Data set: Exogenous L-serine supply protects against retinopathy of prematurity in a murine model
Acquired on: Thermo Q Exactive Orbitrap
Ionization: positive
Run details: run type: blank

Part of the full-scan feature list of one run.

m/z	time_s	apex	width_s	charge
118.0319	1676	6.1e3	27	-
374.8519	1678	5.9e3	30	-
391.9595	1679	6.2e3	110	-
353.9352	1680	6.1e3	25	-
187.1435	1682	6.5e3	53	-
246.9370	1689	6.4e3	40	-
125.0821	1689	6.1e3	125	-
89.9403	1692	6.3e3	44	-
353.9351	1693	7.4e3	31	-
311.2612	1694	8.5e3	15	-
180.1589	1694	6.7e3	62	-
103.9555	1698	5.5e4	12	-
213.1260	1702	6.2e3	37	-
240.0710	1704	6.1e3	34	-
88.4691	1705	6.4e3	58	-
236.8977	1707	6.0e3	42	-
74.1086	1708	1.5e4	16	-
311.2613	1711	7.1e3	22	-
164.9950	1711	6.0e3	85	-
279.9018	1712	6.3e3	111	-
90.0554	1715	6.5e3	30	-
122.0079	1716	7.1e3	53	-
316.2837	1716	6.3e3	108	-
247.0213	1718	6.2e3	68	-
134.0122	1719	7.2e3	52	-
285.0069	1719	6.4e3	130	-
125.0960	1719	6.1e3	15	-
174.1597	1720	6.5e3	23	-
244.1900	1720	6.1e3	10	-
211.1046	1720	6.0e3	14	-
276.1070	1723	6.0e3	96	-
103.9555	1724	5.4e4	11	-
296.0448	1726	6.5e3	51	-
89.9403	1727	6.4e3	22	-
317.9773	1730	6.1e3	78	-
164.9296	1731	6.9e3	49	-
132.0473	1735	6.2e3	73	-
278.9090	1737	6.0e3	40	-
95.0607	1739	6.9e3	19	-
74.0857	1741	1.3e4	8	-
